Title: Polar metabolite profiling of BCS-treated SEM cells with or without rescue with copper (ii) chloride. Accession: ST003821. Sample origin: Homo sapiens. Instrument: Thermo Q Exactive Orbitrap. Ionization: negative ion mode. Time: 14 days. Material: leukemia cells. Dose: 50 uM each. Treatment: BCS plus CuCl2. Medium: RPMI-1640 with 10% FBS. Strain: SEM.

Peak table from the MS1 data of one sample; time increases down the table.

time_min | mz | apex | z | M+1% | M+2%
11.98 | 115.004 | 3.0e5 | - | - | -
11.98 | 237.004 | 2.4e5 | - | - | -
11.98 | 125.024 | 1.7e5 | - | - | -
11.98 | 218.994 | 1.4e5 | - | - | -
12.00 | 452.083 | 1.5e5 | - | - | -
12.00 | 387.057 | 2.0e5 | - | - | -
12.00 | 444.905 | 1.8e5 | - | - | -
12.00 | 262.953 | 1.6e5 | - | - | -
12.03 | 208.938 | 2.1e5 | - | - | -
12.05 | 390.982 | 2.2e5 | - | - | -
12.05 | 138.971 | 9.2e5 | - | - | -
12.05 | 118.942 | 5.1e5 | - | - | -
12.05 | 231.015 | 4.4e5 | 1 | 9 | -
12.05 | 205.035 | 3.3e5 | - | - | -
12.05 | 99.009 | 3.0e5 | - | - | -
12.05 | 377.073 | 2.9e5 | 1 | 14 | -
12.05 | 261.073 | 2.8e5 | 1 | 14 | -
12.05 | 170.994 | 2.4e5 | - | - | -
12.05 | 168.964 | 1.9e5 | - | - | -
12.05 | 142.015 | 1.4e5 | - | - | -
12.07 | 247.057 | 1.6e5 | - | - | -
12.07 | 373.041 | 1.5e5 | - | - | -
12.08 | 91.022 | 1.8e6 | - | - | -
12.08 | 216.909 | 5.0e5 | - | - | -
12.08 | 261.025 | 4.7e5 | - | - | -
12.08 | 140.983 | 4.1e5 | - | - | -
12.08 | 186.005 | 3.3e5 | - | - | -
12.08 | 217.035 | 2.0e5 | - | - | -
12.08 | 396.971 | 1.6e5 | - | - | -
12.08 | 312.008 | 1.3e5 | - | - | -
12.10 | 492.932 | 2.9e5 | 1 | 19 | 13
12.10 | 353.073 | 2.7e5 | 1 | 16 | -
12.10 | 252.915 | 1.3e5 | - | - | -
12.10 | 194.928 | 5.8e5 | - | - | -
12.10 | 182.994 | 1.2e5 | - | - | -
12.10 | 98.956 | 1.1e5 | - | - | -
12.13 | 351.038 | 2.7e5 | - | - | -
12.13 | 335.062 | 2.5e5 | 1 | 12 | -
12.13 | 174.938 | 1.5e5 | - | - | -
12.15 | 602.905 | 2.1e5 | 1 | 21 | 22
12.15 | 219.015 | 2.5e5 | - | - | -
12.15 | 191.009 | 2.1e5 | - | - | -
12.17 | 372.971 | 1.2e6 | 1 | 16 | 8
12.17 | 371.975 | 3.1e5 | - | - | -
12.17 | 450.948 | 1.3e5 | 1 | 20 | 12
12.18 | 504.930 | 2.2e6 | 1 | 26 | 18
12.18 | 251.962 | 1.3e6 | 2 | 20 | -
12.18 | 402.995 | 5.6e5 | - | - | -
12.18 | 267.015 | 1.7e5 | - | - | -
12.18 | 520.910 | 1.1e5 | - | - | -
12.18 | 111.020 | 1.1e5 | - | - | -
12.20 | 91.022 | 2.1e6 | - | - | -
12.20 | 442.017 | 3.6e5 | 1 | 12 | -
12.20 | 191.029 | 3.1e5 | - | - | -
12.20 | 191.027 | 2.8e5 | - | - | -
12.20 | 177.004 | 2.4e5 | - | - | -
12.20 | 493.946 | 2.3e5 | 2 | 45 | -
12.20 | 526.912 | 2.2e5 | 1 | 35 | -
12.20 | 190.950 | 1.8e5 | - | - | -
12.20 | 252.960 | 1.7e5 | - | - | -
12.20 | 562.985 | 1.5e5 | 1 | 27 | -
12.20 | 602.911 | 1.4e5 | - | - | -
12.20 | 223.025 | 1.1e5 | - | - | -
12.23 | 294.994 | 1.6e6 | 1 | 6 | 4
12.23 | 129.019 | 1.4e6 | 1 | 6 | -
12.23 | 85.029 | 4.5e5 | - | - | -
12.23 | 293.997 | 3.8e5 | - | - | -
12.23 | 244.046 | 2.7e5 | - | - | -
12.23 | 392.904 | 1.6e5 | 1 | 19 | -
12.23 | 212.989 | 1.6e5 | - | - | -
12.23 | 78.959 | 1.5e5 | - | - | -
12.23 | 522.941 | 1.3e5 | - | - | -
12.23 | 535.883 | 1.2e5 | - | - | -
12.25 | 197.009 | 1.9e5 | - | - | -
12.28 | 290.968 | 3.7e5 | - | - | -
12.28 | 388.966 | 3.2e5 | 1 | 12 | -
12.28 | 396.970 | 1.6e5 | - | - | -
12.28 | 112.012 | 1.4e5 | - | - | -
12.28 | 191.090 | 1.4e5 | - | - | -
12.31 | 207.015 | 1.8e6 | 1 | 6 | -
12.31 | 310.989 | 4.6e5 | 1 | 8 | 8
12.31 | 189.041 | 1.6e5 | - | - | -
12.31 | 309.992 | 1.1e5 | - | - | -
12.33 | 123.999 | 1.1e6 | - | - | -
12.33 | 163.025 | 1.0e6 | 1 | 6 | -
12.33 | 101.024 | 3.6e5 | - | - | -
12.33 | 231.000 | 2.0e5 | - | - | -
12.33 | 197.975 | 1.9e5 | - | - | -
12.33 | 221.030 | 1.9e5 | - | - | -
12.33 | 119.035 | 1.1e5 | - | - | -
12.36 | 338.989 | 1.2e6 | 1 | 6 | -
12.36 | 321.047 | 1.0e6 | 1 | 13 | -
12.36 | 277.057 | 2.7e5 | 1 | 5 | -
12.36 | 365.036 | 2.0e5 | 1 | 14 | -
12.38 | 604.071 | 2.7e5 | 1 | 19 | 4
12.38 | 259.046 | 3.1e5 | 1 | 13 | -
12.41 | 458.903 | 2.0e6 | 1 | 14 | 49
12.41 | 175.025 | 1.3e6 | 1 | 5 | -
12.41 | 205.035 | 4.1e5 | - | - | -
12.41 | 157.014 | 3.5e5 | - | - | -
12.41 | 360.971 | 1.6e5 | - | - | -
12.41 | 187.025 | 1.3e5 | - | - | -
12.41 | 136.994 | 1.3e5 | - | - | -
12.41 | 139.004 | 1.2e5 | - | - | -
12.43 | 76.970 | 4.9e5 | - | - | -
12.43 | 197.977 | 4.0e5 | - | - | -
12.43 | 197.979 | 2.8e5 | - | - | -
12.43 | 110.991 | 2.6e5 | - | - | -
12.43 | 197.915 | 1.6e5 | - | - | -
12.43 | 213.186 | 1.2e5 | - | - | -
12.43 | 78.959 | 1.1e5 | - | - | -
12.45 | 297.026 | 1.1e5 | 1 | 12 | -
12.46 | 123.999 | 1.9e6 | 1 | 6 | 5
12.46 | 111.009 | 1.0e6 | - | - | -
12.46 | 152.989 | 6.4e5 | - | - | -
12.46 | 213.982 | 2.6e5 | - | - | -
12.46 | 219.969 | 2.6e5 | - | - | -
12.46 | 122.991 | 2.3e5 | - | - | -
12.46 | 402.011 | 1.9e5 | - | - | -
12.46 | 260.475 | 1.6e5 | - | - | -
12.46 | 303.036 | 1.5e5 | - | - | -
12.46 | 288.917 | 1.3e5 | - | - | -
12.48 | 286.919 | 2.5e5 | - | - | -
12.48 | 106.996 | 7.3e5 | 1 | 10 | -
12.48 | 227.020 | 4.6e5 | 1 | 15 | -
12.48 | 197.996 | 4.3e5 | - | - | -
12.48 | 198.986 | 3.2e5 | - | - | -
12.48 | 198.061 | 2.2e5 | - | - | -
12.48 | 108.004 | 2.0e5 | - | - | -
12.48 | 151.994 | 1.9e5 | - | - | -
12.48 | 253.035 | 1.7e5 | - | - | -
12.48 | 461.903 | 1.6e5 | - | - | -
12.48 | 307.031 | 1.5e5 | - | - | -
12.50 | 349.042 | 2.0e5 | 1 | 18 | -
12.50 | 525.928 | 1.1e5 | - | - | -
12.51 | 503.946 | 6.0e5 | 1 | 29 | 17
12.51 | 239.020 | 3.0e5 | 1 | 12 | -
12.51 | 256.987 | 1.6e5 | - | - | -
12.53 | 251.470 | 8.7e5 | - | - | -
12.53 | 215.020 | 2.5e5 | - | - | -
12.55 | 263.041 | 1.3e5 | - | - | -
12.56 | 185.003 | 2.0e5 | - | - | -
12.56 | 144.111 | 1.2e5 | - | - | -
12.56 | 226.018 | 1.2e5 | - | - | -
12.56 | 154.966 | 1.2e5 | - | - | -
12.58 | 381.049 | 2.3e5 | 1 | 13 | -
12.58 | 337.041 | 2.2e5 | 1 | 17 | -
12.58 | 319.031 | 1.8e5 | 1 | 18 | -
12.58 | 385.042 | 1.8e5 | - | - | -
12.58 | 198.060 | 1.4e5 | - | - | -
12.61 | 135.971 | 1.4e5 | - | - | -
12.61 | 408.981 | 1.3e5 | - | - | -
12.63 | 245.030 | 7.1e5 | - | - | -
12.63 | 127.004 | 4.4e5 | - | - | -
12.63 | 304.079 | 3.9e5 | 1 | 5 | -
12.63 | 297.883 | 2.4e5 | - | - | -
12.65 | 295.885 | 2.9e5 | - | - | -
12.69 | 289.020 | 2.8e5 | 1 | 11 | -
12.71 | 343.031 | 2.3e5 | 1 | 13 | -
12.71 | 201.004 | 2.9e5 | - | - | -
12.74 | 275.041 | 3.6e5 | 1 | 14 | -
12.76 | 211.025 | 5.5e5 | 1 | 9 | -
12.76 | 283.046 | 2.3e5 | - | - | -
12.76 | 327.036 | 2.2e5 | 1 | 13 | -
12.76 | 201.041 | 1.4e5 | - | - | -
12.79 | 117.019 | 7.1e5 | - | - | -
12.79 | 209.009 | 2.9e5 | - | - | -
12.79 | 153.019 | 2.6e5 | - | - | -
12.79 | 161.009 | 2.2e5 | - | - | -
12.79 | 422.088 | 1.3e5 | - | - | -
12.81 | 357.047 | 7.2e5 | 1 | 19 | -
12.81 | 313.057 | 2.9e5 | 1 | 15 | -
12.84 | 219.015 | 2.3e5 | - | - | -
12.89 | 172.958 | 1.6e6 | - | - | -
12.92 | 116.983 | 1.7e6 | 1 | 4 | -
12.97 | 250.966 | 3.6e5 | - | - | -
12.97 | 251.974 | 2.5e5 | - | - | -
12.97 | 236.020 | 1.6e5 | 1 | 7 | -
12.97 | 208.992 | 1.5e5 | - | - | -
12.97 | 363.057 | 1.1e5 | - | - | -
12.99 | 189.004 | 1.0e6 | 1 | 6 | -
12.99 | 197.009 | 4.3e5 | - | - | -
12.99 | 169.014 | 1.4e5 | - | - | -
13.01 | 233.030 | 4.7e5 | 1 | 9 | -
13.02 | 353.036 | 3.3e5 | - | - | -
13.02 | 145.014 | 1.9e5 | - | - | -
13.04 | 381.031 | 8.6e5 | - | - | -
13.07 | 375.057 | 3.6e5 | 1 | 15 | -
13.07 | 382.035 | 1.3e5 | - | - | -
13.07 | 236.870 | 1.2e5 | - | - | -
13.09 | 271.010 | 4.2e5 | - | - | -
13.09 | 309.047 | 2.4e5 | 1 | 16 | -
13.09 | 345.047 | 1.9e5 | - | - | -
13.11 | 565.936 | 1.6e5 | 1 | 31 | -
13.12 | 521.983 | 1.8e6 | 1 | 12 | 4
13.12 | 240.871 | 3.4e5 | - | - | -
13.12 | 238.870 | 2.2e5 | - | - | -
13.12 | 234.872 | 2.0e5 | - | - | -
13.12 | 442.017 | 1.3e5 | - | - | -
13.12 | 239.871 | 1.3e5 | - | - | -
13.12 | 331.031 | 1.1e5 | - | - | -
13.14 | 271.473 | 3.2e5 | 2 | 31 | -
13.14 | 242.873 | 1.2e5 | - | - | -
13.14 | 543.952 | 1.0e6 | 1 | 24 | 16
13.14 | 273.025 | 5.0e5 | 1 | 10 | -
13.16 | 579.028 | 5.7e5 | 1 | 16 | 4
13.17 | 237.871 | 2.3e5 | - | - | -
13.17 | 273.008 | 1.8e5 | - | - | -
13.17 | 243.015 | 1.6e5 | - | - | -
13.22 | 405.068 | 1.2e5 | - | - | -
13.22 | 231.015 | 9.9e5 | 1 | 8 | 1
13.22 | 159.030 | 7.9e5 | 1 | 7 | -
13.22 | 245.030 | 3.1e5 | 1 | 10 | -
13.22 | 198.004 | 2.5e5 | - | - | -
13.22 | 229.959 | 1.2e5 | - | - | -
13.25 | 261.025 | 5.5e5 | - | - | -
13.25 | 313.998 | 5.3e5 | 1 | 12 | -
13.25 | 189.041 | 2.5e5 | - | - | -
13.25 | 187.966 | 2.1e5 | - | - | -
13.30 | 151.004 | 1.5e5 | - | - | -
13.30 | 303.015 | 1.4e5 | - | - | -
13.30 | 347.026 | 1.2e5 | - | - | -
13.35 | 255.015 | 6.2e5 | 1 | 10 | -
13.35 | 203.020 | 1.4e5 | - | - | -
13.37 | 257.030 | 2.3e5 | 1 | 18 | -
13.40 | 287.041 | 1.2e5 | - | - | -
13.42 | 215.997 | 3.5e5 | - | - | -
13.48 | 213.004 | 3.0e5 | - | - | -
13.48 | 235.954 | 1.1e5 | - | - | -
13.48 | 313.931 | 1.1e5 | - | - | -
13.55 | 232.925 | 4.7e5 | - | - | -
13.55 | 228.999 | 1.5e5 | - | - | -
13.55 | 225.004 | 1.4e5 | - | - | -
13.60 | 140.983 | 6.3e5 | 1 | 5 | -
13.65 | 193.014 | 2.6e5 | - | - | -
13.71 | 320.896 | 1.2e5 | - | - | -
13.86 | 110.024 | 4.0e5 | - | - | -
13.86 | 271.010 | 1.2e5 | - | - | -
13.88 | 342.045 | 1.8e6 | - | - | -
13.88 | 386.009 | 1.6e5 | - | - | -
13.90 | 364.027 | 4.6e5 | 1 | 9 | -
13.90 | 685.101 | 2.6e5 | 1 | 27 | -
13.90 | 358.019 | 2.1e5 | 1 | 20 | 17
13.90 | 423.040 | 1.2e5 | - | - | -
13.91 | 663.116 | 5.2e5 | 1 | 26 | 6
13.91 | 502.013 | 4.3e5 | 1 | 20 | 11
13.91 | 196.062 | 2.3e5 | - | - | -
13.91 | 172.062 | 2.2e5 | - | - | -
13.91 | 419.988 | 1.8e5 | 1 | 32 | -
13.91 | 146.046 | 1.7e5 | - | - | -
13.91 | 641.135 | 1.3e5 | 1 | 29 | -
13.93 | 424.036 | 4.2e5 | 1 | 21 | -
13.93 | 284.041 | 3.0e5 | 1 | 12 | -
13.93 | 128.035 | 8.1e5 | - | - | -
13.93 | 159.528 | 6.2e5 | 2 | 15 | -
13.93 | 110.025 | 5.8e5 | - | - | -
13.93 | 216.051 | 5.7e5 | 1 | 11 | -
13.93 | 343.048 | 2.3e5 | 1 | 19 | -
13.93 | 380.000 | 1.1e5 | - | - | -
13.93 | 294.994 | 1.1e5 | - | - | -
13.93 | 342.033 | 1.1e5 | - | - | -
13.93 | 128.527 | 1.1e5 | - | - | -
13.96 | 157.014 | 3.5e5 | - | - | -
13.96 | 303.037 | 1.5e5 | - | - | -
14.06 | 153.113 | 3.2e5 | - | - | -
14.11 | 259.010 | 2.4e5 | - | - | -
14.29 | 258.921 | 3.1e5 | - | - | -
14.31 | 276.932 | 1.6e5 | - | - | -
14.34 | 166.054 | 5.7e5 | - | - | -
14.34 | 350.861 | 1.7e5 | - | - | -
14.34 | 196.903 | 1.2e5 | - | - | -
14.36 | 272.883 | 8.6e5 | - | - | -
14.36 | 273.883 | 1.9e5 | - | - | -
14.39 | 195.906 | 4.8e5 | - | - | -
14.39 | 192.912 | 1.6e5 | - | - | -
14.44 | 116.929 | 1.4e6 | - | - | -
14.44 | 117.929 | 1.6e5 | - | - | -
14.46 | 294.179 | 2.1e5 | - | - | -
14.46 | 236.105 | 1.5e5 | 1 | 16 | -
14.49 | 369.199 | 2.8e5 | 1 | 13 | -
14.49 | 178.060 | 2.7e5 | - | - | -
14.51 | 195.086 | 6.6e5 | 1 | 8 | -
14.51 | 205.095 | 2.4e5 | - | - | -
14.51 | 154.062 | 2.3e5 | - | - | -
14.51 | 235.079 | 2.0e5 | - | - | -
14.51 | 156.078 | 1.2e5 | - | - | -
14.54 | 131.083 | 1.2e6 | 1 | 6 | -
14.54 | 379.207 | 2.1e5 | - | - | -
14.56 | 293.176 | 1.1e6 | - | - | -
14.56 | 163.074 | 4.2e5 | - | - | -
14.56 | 138.093 | 4.1e5 | - | - | -
14.56 | 237.125 | 2.2e5 | - | - | -
14.56 | 182.109 | 1.1e5 | - | - | -
14.67 | 233.971 | 1.8e5 | - | - | -
14.74 | 221.155 | 1.2e5 | - | - | -
14.82 | 209.009 | 1.4e5 | - | - | -
14.87 | 166.054 | 6.3e5 | - | - | -
14.87 | 183.012 | 1.1e5 | - | - | -
14.89 | 320.896 | 1.1e5 | - | - | -
14.92 | 298.914 | 1.8e5 | - | - | -
15.05 | 252.999 | 1.4e5 | - | - | -
15.07 | 451.993 | 1.1e5 | 1 | 24 | -
15.12 | 381.970 | 2.7e5 | - | - | -
15.20 | 381.988 | 1.4e5 | - | - | -
15.22 | 313.931 | 1.2e5 | 1 | 18 | -
15.28 | 173.958 | 3.3e5 | - | - | -
15.35 | 154.948 | 1.1e6 | - | - | -
15.40 | 166.054 | 6.6e5 | - | - | -
15.43 | 213.982 | 5.9e5 | 1 | 10 | -
15.46 | 378.988 | 4.3e5 | 1 | 18 | -
15.46 | 366.970 | 1.1e5 | - | - | -
15.63 | 141.002 | 1.1e5 | - | - | -
15.74 | 336.899 | 1.9e5 | - | - | -
15.78 | 444.948 | 5.4e5 | 1 | 17 | -
15.81 | 245.954 | 1.7e5 | - | - | -
15.86 | 351.003 | 2.2e5 | 1 | 17 | 34
15.86 | 156.944 | 1.1e5 | - | - | -
15.89 | 166.054 | 6.6e5 | - | - | -
15.89 | 271.987 | 1.2e5 | - | - | -
15.97 | 194.940 | 1.3e5 | - | - | -
16.02 | 208.935 | 1.3e5 | - | - | -
16.04 | 232.925 | 6.8e5 | - | - | -
16.04 | 76.970 | 4.1e5 | - | - | -
16.04 | 233.924 | 1.1e5 | - | - | -
16.12 | 214.984 | 1.5e5 | - | - | -
16.17 | 467.142 | 1.7e5 | 1 | 28 | -
16.27 | 310.902 | 2.0e5 | - | - | -
16.27 | 231.975 | 5.2e5 | - | - | -
16.32 | 283.962 | 1.1e5 | - | - | -
16.35 | 406.903 | 7.8e5 | 1 | 24 | -
16.40 | 261.966 | 1.1e6 | 1 | 9 | -
16.40 | 292.892 | 2.3e5 | - | - | -
16.42 | 484.880 | 2.1e5 | - | - | -
16.47 | 408.900 | 1.1e5 | - | - | -
16.48 | 170.997 | 1.8e5 | - | - | -
16.53 | 94.993 | 3.5e5 | - | - | -
16.73 | 235.954 | 1.1e5 | - | - | -
16.76 | 174.955 | 2.1e5 | - | - | -
16.81 | 166.054 | 6.1e5 | - | - | -
16.83 | 313.931 | 1.4e5 | - | - | -
16.83 | 155.947 | 1.1e5 | - | - | -
16.86 | 328.925 | 5.3e5 | - | - | -
16.94 | 94.993 | 4.0e5 | - | - | -
16.94 | 90.971 | 1.2e5 | - | - | -
17.01 | 91.022 | 2.0e6 | - | - | -
17.04 | 166.054 | 6.2e5 | - | - | -
17.04 | 392.864 | 1.4e5 | - | - | -
17.22 | 166.054 | 5.8e5 | - | - | -
17.35 | 250.948 | 3.5e5 | - | - | -
17.35 | 314.886 | 2.2e5 | - | - | -
17.48 | 94.993 | 5.0e5 | - | - | -
17.55 | 94.993 | 5.7e5 | - | - | -
17.58 | 172.970 | 3.0e5 | - | - | -
17.71 | 154.960 | 2.2e5 | - | - | -
17.78 | 166.054 | 5.7e5 | - | - | -
17.91 | 180.958 | 1.2e5 | - | - | -
17.94 | 166.054 | 5.4e5 | - | - | -
18.01 | 254.919 | 1.9e5 | - | - | -
18.07 | 194.952 | 1.1e5 | - | - | -
18.09 | 204.913 | 1.6e5 | - | - | -
18.12 | 354.879 | 1.4e5 | - | - | -
18.12 | 376.861 | 1.2e5 | - | - | -
18.14 | 94.993 | 6.2e5 | - | - | -
18.20 | 169.098 | 1.1e5 | - | - | -
18.20 | 416.842 | 1.1e5 | - | - | -
18.30 | 75.009 | 2.0e6 | - | - | -
18.30 | 134.986 | 1.3e5 | - | - | -
18.32 | 82.974 | 1.3e5 | - | - | -
18.35 | 898.212 | 2.2e5 | - | - | -
18.35 | 878.214 | 1.2e5 | - | - | -
18.37 | 266.929 | 4.3e5 | - | - | -
18.37 | 200.957 | 2.9e5 | - | - | -
18.40 | 121.029 | 9.1e5 | - | - | -
18.40 | 120.972 | 3.3e5 | - | - | -
18.40 | 162.951 | 2.3e5 | - | - | -
18.40 | 102.990 | 1.9e5 | - | - | -
18.40 | 707.772 | 1.5e5 | - | - | -
18.40 | 246.930 | 1.2e5 | - | - | -
18.42 | 82.975 | 6.5e5 | - | - | -
18.42 | 162.906 | 3.6e5 | - | - | -
18.42 | 334.880 | 3.2e5 | - | - | -
18.42 | 754.422 | 2.2e5 | - | - | -
18.42 | 244.963 | 1.9e5 | - | - | -
18.42 | 518.849 | 1.2e5 | - | - | -
18.42 | 628.829 | 1.1e5 | - | - | -
18.44 | 310.878 | 1.2e5 | - | - | -
18.44 | 91.639 | 3.3e5 | - | - | -
18.44 | 845.230 | 3.2e5 | - | - | -
18.44 | 182.005 | 2.9e5 | - | - | -
18.44 | 966.016 | 2.9e5 | - | - | -
18.44 | 232.925 | 2.9e5 | - | - | -
18.44 | 186.972 | 2.3e5 | - | - | -
18.44 | 141.981 | 2.2e5 | - | - | -
18.44 | 420.864 | 2.2e5 | - | - | -
18.44 | 244.906 | 1.9e5 | - | - | -
18.44 | 419.867 | 1.8e5 | - | - | -
18.44 | 103.413 | 1.4e5 | - | - | -
18.47 | 895.373 | 8.8e5 | - | - | -
18.47 | 162.953 | 8.1e5 | - | - | -
18.47 | 873.384 | 5.4e5 | - | - | -
